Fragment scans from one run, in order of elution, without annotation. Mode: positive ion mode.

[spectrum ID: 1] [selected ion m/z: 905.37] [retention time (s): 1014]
mz	I
293.0267	28
420.8711	29
486.4602	100
510.8272	20
535.6326	31
553.9360	18
557.7703	34
567.2134	26
570.8065	39
598.9896	37
614.6616	21
667.6865	21
671.1553	35
713.5233	63
714.1315	52
715.2439	81
716.1533	21
729.8682	59
758.2158	23
769.4415	23
779.9176	17
813.1615	86
813.9843	73
818.9264	25
834.0104	54
846.0975	30
859.8645	77
876.9846	43
END

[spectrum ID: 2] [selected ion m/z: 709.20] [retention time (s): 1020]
mz	I
363.1157	3
378.9895	4
408.6864	6
418.0653	3
428.4698	4
492.1735	5
493.1184	7
494.0397	8
518.0935	5
520.0249	6
521.0399	17
521.8938	2
525.0857	2
532.0259	12
550.9978	27
552.1614	71
553.0746	14
585.9218	11
586.9872	11
587.5898	5
593.9076	17
594.9805	80
595.9922	100
597.0846	16
650.1396	8
651.3142	10
681.3997	11
682.2509	5
END

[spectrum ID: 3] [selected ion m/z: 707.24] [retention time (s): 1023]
mz	I
406.7036	4
491.9937	6
507.0145	4
518.1821	2
550.0883	43
586.0574	11
588.3146	2
592.8632	4
593.9774	100
595.0040	11
689.0272	2
END

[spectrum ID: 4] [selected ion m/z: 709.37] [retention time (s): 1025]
mz	I
352.3530	39
381.1270	16
493.7281	20
522.1266	50
551.9287	100
553.1379	37
588.9297	13
595.2380	23
595.9446	64
599.0282	25
635.2153	15
681.1095	17
691.3589	8
END

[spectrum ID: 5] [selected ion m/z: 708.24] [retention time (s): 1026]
mz	I
362.8972	7
406.9332	25
422.7520	4
453.4861	5
469.0333	11
486.7473	12
507.7104	13
509.0447	14
517.2810	8
520.1957	11
547.7131	15
549.8772	49
551.0093	14
552.1265	33
576.6091	8
585.8643	6
587.9705	13
594.1138	100
595.0055	46
595.8196	32
652.0706	5
691.1235	18
END

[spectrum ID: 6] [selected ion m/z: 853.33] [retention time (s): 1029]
mz	I
458.1007	2
491.9477	2
518.0251	6
560.0808	21
574.2390	4
574.9036	11
585.2448	5
586.1432	5
610.9158	3
677.1531	5
695.1052	4
696.1416	41
697.1448	31
717.3723	3
722.9204	2
732.6893	3
739.4438	3
740.0809	43
741.0126	24
743.8269	3
747.7968	3
759.1860	9
760.1888	6
761.2046	100
762.2363	22
825.1157	3
835.2208	9
836.0753	4
END

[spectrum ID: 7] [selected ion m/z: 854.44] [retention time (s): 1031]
mz	I
400.9130	5
405.7329	6
469.0474	5
477.0560	12
491.1282	7
517.9236	6
519.4260	10
529.8193	6
559.9895	8
560.9897	9
575.1995	11
597.9966	6
677.2528	7
696.1704	5
697.7827	9
714.5410	6
717.8052	5
740.1395	7
741.1017	7
742.1072	36
758.9739	5
761.0393	100
762.0795	22
763.2538	29
796.1013	6
825.8339	7
END

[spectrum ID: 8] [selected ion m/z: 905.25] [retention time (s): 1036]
mz	I
416.8324	4
527.9236	9
570.0298	18
608.9930	4
611.6292	7
612.2788	10
626.7280	14
628.1409	5
638.9353	7
665.2933	4
672.2688	8
714.0515	39
715.1045	29
729.1830	5
744.8728	6
758.0332	32
759.1584	17
768.2892	5
769.2474	4
782.7754	4
799.0060	13
811.2365	5
813.0638	100
814.1654	43
846.4178	4
875.1958	6
876.9789	4
887.2096	12
END

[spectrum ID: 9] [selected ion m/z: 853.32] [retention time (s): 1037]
mz	I
403.0675	2
447.1014	4
492.0886	4
518.1523	10
560.2104	11
561.1780	3
575.1770	9
585.1660	2
586.2061	5
653.2808	3
677.2266	5
678.2196	8
695.2128	4
696.2192	60
697.2708	12
717.2585	3
722.2812	3
733.2625	2
740.1700	49
741.1887	21
747.1794	3
759.2478	5
761.2319	100
762.2446	18
825.2222	8
826.2637	4
835.2400	9
836.2489	4
END

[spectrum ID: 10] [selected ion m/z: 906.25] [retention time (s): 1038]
mz	I
464.9494	11
492.0948	18
544.7202	16
559.9119	5
586.6172	14
612.3245	20
627.1089	27
628.1394	31
633.6450	13
657.7908	13
715.1045	6
722.8735	15
729.0625	7
733.0493	9
740.3011	33
748.2274	24
757.3422	13
760.1747	22
772.3540	11
787.2838	10
812.1320	9
813.1233	100
813.9630	78
815.1780	23
843.6108	4
859.2885	24
886.9382	10
END

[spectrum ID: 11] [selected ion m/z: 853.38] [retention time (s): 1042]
mz	I
404.9018	3
515.0858	3
518.1677	5
560.0537	13
561.0647	4
575.1305	7
585.1410	3
586.1541	5
587.0737	2
613.0865	3
677.3298	5
678.1719	4
679.0613	3
693.1079	3
695.1204	5
696.1796	42
697.2058	14
717.2468	5
722.0859	4
740.1348	39
741.1215	18
759.2026	8
761.2112	100
762.1851	18
825.2988	7
826.1533	3
835.3206	6
836.1929	4
END

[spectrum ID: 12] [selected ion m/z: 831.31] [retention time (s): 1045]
mz	I
457.9418	14
510.0541	44
517.0176	12
525.9009	11
527.0930	13
535.0776	100
544.7288	34
558.3363	16
562.8257	18
564.8604	30
566.2587	15
583.1559	18
589.2124	22
617.0002	10
629.1077	33
637.3049	49
652.7063	40
659.0861	16
666.9840	12
681.1785	30
711.0861	14
735.1915	11
738.9160	63
772.8119	15
785.1327	36
803.2618	19
813.0928	86
814.2844	12
END

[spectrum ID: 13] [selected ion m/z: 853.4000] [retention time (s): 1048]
mz	I
462.3807	5
475.9088	3
518.1494	7
541.1190	4
560.1023	13
574.9409	14
585.1342	4
585.9911	4
639.0706	3
653.1465	5
678.3433	3
694.2705	5
696.1659	28
697.2682	26
717.1869	5
722.1078	3
732.1464	3
740.1097	40
741.0391	22
759.1525	6
760.4565	4
761.1580	100
762.1990	20
769.9492	4
783.4778	5
825.2312	13
835.1597	10
836.3468	3
END

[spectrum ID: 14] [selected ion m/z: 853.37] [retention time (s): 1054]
mz	I
360.9980	4
455.0546	3
475.7583	3
493.0872	5
510.2534	3
518.0476	11
558.3099	3
560.0651	5
560.9688	3
570.9514	3
575.0081	7
587.0229	3
677.0170	10
692.1252	3
696.0464	31
697.1157	26
698.2211	3
702.2695	4
716.7555	7
738.6483	3
740.1106	23
741.0657	24
748.3477	4
759.1796	7
761.1647	100
762.1919	20
825.2111	12
835.3074	10
END

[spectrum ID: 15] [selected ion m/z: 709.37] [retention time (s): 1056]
mz	I
378.7137	3
405.1148	3
406.9677	7
492.2423	2
493.0804	5
518.1272	6
552.0647	55
553.1342	29
590.4301	4
596.0465	100
596.8723	24
651.3911	9
663.5095	8
691.3081	2
END

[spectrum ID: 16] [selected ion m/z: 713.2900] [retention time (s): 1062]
mz	I
361.0431	7
404.8994	20
420.8994	7
440.3049	12
517.0787	7
517.9741	100
519.1123	16
556.0419	98
556.8809	15
577.6960	17
582.7239	7
596.7019	13
599.9811	89
600.9703	39
630.1091	56
631.1124	17
654.2764	19
667.0847	12
668.8965	5
684.7361	5
END

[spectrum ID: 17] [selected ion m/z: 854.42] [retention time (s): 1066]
mz	I
518.0371	4
519.1060	4
560.0548	13
561.1348	4
575.0771	5
678.0978	5
694.9495	4
696.1056	7
697.1968	12
698.2266	8
718.2063	5
740.1917	16
741.0663	11
742.0249	6
759.2177	5
761.2213	100
762.2346	44
835.1639	5
836.5011	4
END

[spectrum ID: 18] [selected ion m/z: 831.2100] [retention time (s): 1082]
mz	I
413.8186	9
449.7130	10
510.0812	71
517.0856	17
535.0121	71
562.9340	24
589.0029	29
590.8018	9
601.0645	12
616.5129	15
629.0789	31
635.1665	16
650.5027	9
653.0327	55
666.9773	18
669.1917	35
681.0237	47
683.3380	11
692.3557	13
693.1964	21
695.5182	16
705.1058	10
721.1625	27
725.0774	34
738.9957	26
785.1604	40
803.0699	62
813.1420	100
END

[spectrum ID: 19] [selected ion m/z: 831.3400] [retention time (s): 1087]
mz	I
492.1552	13
509.9959	38
535.1079	72
563.0388	19
586.8304	9
589.0161	15
600.8135	11
616.7910	21
629.0726	20
635.2620	10
653.0664	59
659.9619	10
667.1528	16
669.1733	10
670.2128	9
671.0116	9
695.0063	9
708.1052	22
721.2178	14
725.2004	36
739.0416	9
759.3699	9
773.1871	20
785.2214	44
803.2034	62
804.2806	10
812.5812	11
813.2173	100
END

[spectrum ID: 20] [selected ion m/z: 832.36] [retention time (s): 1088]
mz	I
510.0565	31
535.0485	100
535.9106	59
562.9161	46
564.2415	17
564.9563	14
590.1543	16
616.9600	24
629.1107	37
630.0764	27
653.1191	27
664.8950	11
670.1685	10
681.2776	30
683.2452	20
691.0183	14
693.1731	23
724.9292	34
735.3599	15
740.1392	22
760.9492	11
763.6431	18
774.3126	16
785.2831	11
786.3251	24
803.0443	59
813.1556	87
814.3243	32
END

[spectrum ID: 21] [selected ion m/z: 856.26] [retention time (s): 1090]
mz	I
378.8979	5
462.1071	12
719.1873	13
725.0613	6
735.2017	6
741.9375	8
743.1307	13
762.1871	14
763.1320	100
764.0980	28
764.8461	7
765.4801	7
END

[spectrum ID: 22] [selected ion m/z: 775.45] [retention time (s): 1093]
mz	I
318.1620	4
325.7757	3
400.7114	5
401.8007	6
406.9838	2
443.9065	2
526.9331	3
531.0453	4
547.1733	4
575.2991	5
585.9161	10
594.0266	2
600.7576	7
618.0222	72
618.9581	38
626.7286	2
637.8962	16
639.2578	5
643.7399	4
648.8494	5
662.1072	100
662.9314	51
692.3450	5
731.4279	5
747.2296	3
758.9175	8
END

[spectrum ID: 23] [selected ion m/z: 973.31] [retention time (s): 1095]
mz	I
402.7576	4
431.2881	4
457.1310	5
485.8417	5
517.9392	7
555.1820	5
559.9617	21
574.9814	7
576.0736	11
585.9937	5
587.4380	6
611.9514	4
677.0945	4
706.9294	8
708.1578	5
717.5217	12
738.4388	4
775.2090	6
783.2576	6
815.3988	10
816.1655	26
817.2823	18
831.8035	4
860.4688	21
861.2776	17
881.2537	100
882.2190	25
894.3461	10
END

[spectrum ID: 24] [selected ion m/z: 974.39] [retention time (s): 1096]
mz	I
402.8399	10
444.5137	6
448.9084	6
458.2688	4
518.0801	5
519.2169	4
520.0906	9
559.8115	9
561.4551	17
570.9785	12
575.9261	16
577.0869	18
616.8174	7
718.3757	3
750.0356	3
784.2795	11
816.1499	19
817.0742	23
818.1217	5
861.1334	38
862.1971	12
867.3961	8
868.0017	9
881.2781	33
882.3148	100
883.1094	46
916.0936	6
930.3002	7
END

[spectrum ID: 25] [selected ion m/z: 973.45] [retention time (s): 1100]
mz	I
405.7932	3
446.8446	6
456.6686	3
462.9083	4
517.9385	6
560.1304	9
561.0488	8
575.4785	18
621.3889	5
639.0959	7
678.9077	3
692.3076	4
718.1416	4
718.8721	4
733.1667	4
769.1270	7
773.4656	3
815.2577	19
816.3326	23
817.2268	15
818.0272	4
829.6560	3
860.1305	17
861.2465	22
868.1509	4
881.2699	100
882.3320	58
915.4402	3
END

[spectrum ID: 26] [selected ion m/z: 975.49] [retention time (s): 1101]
mz	I
476.0502	6
531.9564	8
548.7649	4
561.7229	6
576.9636	15
587.8271	13
680.4019	6
694.0303	11
700.9297	11
718.3477	9
727.8477	8
732.1982	6
753.8738	5
785.5601	5
792.1985	8
818.5298	7
819.3633	9
820.0568	5
841.0981	6
861.0299	14
862.1453	9
867.7437	11
869.2911	6
870.1482	15
882.3658	10
883.2333	100
884.4067	16
896.3756	12
END

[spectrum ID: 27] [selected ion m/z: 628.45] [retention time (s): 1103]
mz	I
220.9424	15
299.0445	9
396.1384	11
429.0647	4
611.0857	100
END

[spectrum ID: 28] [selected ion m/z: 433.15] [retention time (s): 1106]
mz	I
173.8267	10
175.1567	15
185.2103	8
208.8231	14
216.1093	8
221.9338	22
238.9717	8
241.0249	9
249.0161	17
263.8503	11
267.1617	15
274.2216	10
277.1760	14
283.2682	14
295.0706	8
296.9442	7
314.2181	7
321.8336	7
322.8857	18
331.2983	8
332.8958	8
336.3371	12
341.8979	10
348.1842	6
359.1776	13
381.1658	6
405.2225	6
415.0541	100
END

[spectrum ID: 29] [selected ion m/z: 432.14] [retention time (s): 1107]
mz	I
159.1801	30
192.9252	16
195.9661	26
209.0226	33
220.7940	18
222.8940	18
224.1922	20
224.9122	34
225.8788	17
239.2409	49
251.1176	18
262.8497	20
265.0881	28
267.0172	18
270.7319	17
294.2806	21
306.9969	42
321.9458	100
323.8633	20
329.3239	37
343.1310	21
347.8165	42
389.2273	17
398.9112	16
403.9183	18
412.1441	15
413.8517	39
416.9344	51
END

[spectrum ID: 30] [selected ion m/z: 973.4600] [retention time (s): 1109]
mz	I
404.8566	3
447.7667	4
462.9610	5
517.9863	5
559.9254	14
574.9800	21
576.2544	7
577.0842	3
636.0535	5
677.2759	8
678.4138	3
718.0376	4
744.9929	6
783.2111	5
800.1646	6
801.1562	5
815.6477	16
816.3710	14
817.3506	24
818.3826	4
856.2701	3
860.2639	19
861.1847	23
867.3500	6
868.3420	6
881.2704	100
882.2574	59
915.3966	4
END

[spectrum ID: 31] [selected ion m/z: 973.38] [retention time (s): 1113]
mz	I
401.0424	11
403.2662	4
467.9943	3
517.9988	5
560.0085	25
561.1211	10
567.7976	7
573.8306	3
575.0137	33
600.1538	5
625.7339	5
656.4575	9
677.4934	6
691.9609	4
729.0723	6
769.8552	5
799.1737	10
815.2749	9
816.1436	10
817.2856	24
821.9412	6
823.2217	3
860.3252	27
861.0435	8
868.0509	6
874.2698	5
881.3119	100
882.1702	91
END

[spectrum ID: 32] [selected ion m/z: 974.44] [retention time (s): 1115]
mz	I
403.0640	12
405.0441	12
534.1460	21
559.7837	15
569.2253	9
574.0929	6
575.2314	10
577.0571	4
586.2422	9
591.1951	21
628.8276	5
641.0535	6
697.1562	27
784.1255	19
817.1282	17
818.5435	31
860.7728	10
862.2992	31
868.0850	7
869.2438	5
881.1555	46
882.2616	100
883.4285	58
894.7725	5
898.2444	10
END

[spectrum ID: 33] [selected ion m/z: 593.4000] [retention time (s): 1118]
mz	I
460.1674	3
520.2416	5
532.5693	3
533.1797	100
534.1812	58
561.0388	4
565.9153	3
575.0554	3
576.2571	2
END

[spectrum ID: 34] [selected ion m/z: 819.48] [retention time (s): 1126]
mz	I
459.3370	42
487.8372	71
593.5338	33
705.3635	46
729.8807	54
749.0508	44
762.3258	47
764.2887	82
775.2876	100
776.0848	35
776.6914	14
END

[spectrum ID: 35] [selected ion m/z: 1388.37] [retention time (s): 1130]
mz	I
513.5415	33
560.9338	30
576.2256	12
614.9448	18
647.5697	20
797.9880	38
834.5657	56
838.4535	19
849.9387	29
851.3687	20
1075.3032	29
1081.2852	10
1092.1416	19
1213.8955	14
1230.3286	14
1231.2197	54
1275.2852	33
1281.2822	11
1295.1753	75
1296.2117	100
1315.9497	13
1342.0820	37
END

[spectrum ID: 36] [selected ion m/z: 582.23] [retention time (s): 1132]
mz	I
239.7521	6
251.0418	4
257.2549	3
261.0585	5
273.1805	10
283.1556	5
305.1043	5
324.8411	5
385.4003	5
391.9714	6
399.9353	6
413.8837	8
472.2495	9
490.0959	15
500.0583	4
508.2842	4
536.5186	7
560.6604	3
563.3582	3
564.2830	30
565.0288	100
565.9126	27
580.7018	17
END

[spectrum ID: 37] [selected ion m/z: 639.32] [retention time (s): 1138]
mz	I
340.0042	5
520.9938	7
547.0920	3
552.1814	2
564.5005	12
565.2551	24
570.8159	4
574.9822	4
579.5640	37
580.3647	13
595.2354	3
607.0454	100
623.2449	4
END

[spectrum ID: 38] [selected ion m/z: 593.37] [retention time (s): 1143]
mz	I
442.8099	2
473.1557	3
533.1195	100
534.1136	24
549.0081	3
561.1121	3
END

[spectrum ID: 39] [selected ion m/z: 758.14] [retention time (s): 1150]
mz	I
266.9247	6
269.0927	4
280.8875	4
298.2621	56
302.8568	7
305.6909	4
307.7343	5
320.2098	2
321.3634	100
322.1606	4
324.9192	6
337.6600	3
357.8513	10
358.7543	3
363.2698	3
367.3383	8
380.4426	5
381.4419	50
414.2415	8
415.0271	9
428.6902	56
501.9926	5
502.6644	63
695.9639	3
722.0146	4
END

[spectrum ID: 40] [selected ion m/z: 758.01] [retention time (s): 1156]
mz	I
297.1393	9
307.7291	12
319.8986	38
320.7182	21
325.2926	25
341.2634	11
344.4114	7
354.7479	18
356.7952	6
358.2072	40
364.7249	20
366.4358	7
368.6688	6
380.6532	7
381.3962	68
414.8395	9
428.7045	44
458.7291	9
502.5895	100
562.6571	6
590.1074	7
601.2756	9
655.2339	8
END

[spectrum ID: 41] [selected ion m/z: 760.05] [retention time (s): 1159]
mz	I
265.8119	6
266.8519	19
280.9495	6
281.9467	7
283.2411	5
289.8813	16
298.3457	100
300.7318	6
320.7582	41
324.2458	8
343.1584	9
357.6649	8
363.9071	10
364.7753	5
381.1865	26
382.3135	20
414.6724	11
416.8301	16
428.0546	9
428.8170	24
429.8693	53
430.8500	33
432.4323	9
489.3796	6
502.8502	22
504.7283	59
621.9479	5
688.1160	6
END

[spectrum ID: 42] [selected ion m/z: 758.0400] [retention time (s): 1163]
mz	I
264.9777	3
280.9668	7
289.7137	16
294.1265	2
298.3591	56
307.2782	10
321.3080	100
325.3771	9
344.2900	4
354.7993	3
364.8201	5
381.3452	51
414.8763	16
502.0466	5
502.7730	57
700.0750	6
END

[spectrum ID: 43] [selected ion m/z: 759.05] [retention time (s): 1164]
mz	I
238.2441	3
266.7984	17
280.8914	12
289.6805	17
290.8713	3
291.7737	3
296.8766	6
305.3292	6
307.9237	3
326.2238	3
354.8330	22
358.2302	21
365.1460	12
381.3378	85
382.3801	19
394.8856	3
414.8328	11
415.6714	4
428.6523	75
444.4136	4
502.6979	100
503.6018	53
519.4856	2
659.0212	3
END

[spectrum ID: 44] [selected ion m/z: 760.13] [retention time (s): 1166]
mz	I
266.7310	25
280.8920	22
281.8132	41
292.8926	9
296.7356	19
308.7295	8
310.7077	14
319.3959	13
323.6682	40
360.3753	27
365.2896	27
367.1224	33
368.8495	14
380.6644	15
382.0986	62
382.8834	8
401.1884	10
414.8597	23
415.7410	37
428.7329	76
433.3883	20
480.2612	8
502.5820	70
504.6733	100
520.6879	11
726.6801	14
741.4912	9
742.9465	23
END

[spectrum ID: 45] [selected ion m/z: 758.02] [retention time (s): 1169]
mz	I
260.1737	3
264.7336	10
266.7130	10
289.7557	5
298.2824	21
312.0927	9
320.3188	12
321.3055	100
327.0999	2
354.9163	14
363.4189	3
364.8152	17
365.7209	3
367.4423	12
381.4465	14
382.1900	4
399.0610	3
414.9222	11
429.1768	12
444.2954	6
502.8380	25
643.1282	5
END

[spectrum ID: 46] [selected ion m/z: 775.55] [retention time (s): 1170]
mz	I
497.2169	100
519.2114	17
536.9441	3
END

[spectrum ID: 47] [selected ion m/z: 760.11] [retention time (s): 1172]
mz	I
266.9295	8
270.9314	4
280.9906	14
282.2347	18
283.8981	4
289.6962	18
299.3024	11
300.8950	5
320.7895	9
321.6709	100
341.0339	4
354.8449	5
355.8310	10
359.2142	5
365.9766	6
374.8130	4
380.9779	20
381.8807	24
399.9713	6
414.8450	12
415.6533	5
416.8770	6
428.8361	22
482.4368	13
502.6034	32
503.7912	35
504.5789	20
562.3821	10
END

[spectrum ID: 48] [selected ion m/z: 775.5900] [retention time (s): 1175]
mz	I
313.2554	2
497.2875	100
519.2712	23
END

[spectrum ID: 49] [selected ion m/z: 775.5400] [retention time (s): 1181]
mz	I
497.2807	100
519.2651	21
END

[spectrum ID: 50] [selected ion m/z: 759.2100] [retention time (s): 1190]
mz	I
248.9336	3
250.0080	2
264.9329	3
266.8872	5
268.9219	2
281.0850	12
289.7512	5
297.8849	8
304.8909	12
306.6931	5
319.9637	4
321.3521	100
322.3990	32
354.8379	8
355.9266	6
358.2333	7
359.8242	3
364.9746	5
367.6848	8
381.3040	38
382.3799	11
414.7872	10
415.6819	5
428.7545	38
429.6771	16
502.6971	42
503.5958	22
713.2640	3
END

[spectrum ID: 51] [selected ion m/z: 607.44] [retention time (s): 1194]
mz	I
376.7435	7
460.1864	4
461.3541	4
506.1634	7
519.9697	18
532.2163	3
534.2943	3
547.1877	100
548.2085	71
575.2385	19
END

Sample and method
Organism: Microcystis aeruginosa
Acquired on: LCQ Classic
Data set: Microcystis aeruginosa
Keywords: proteomics
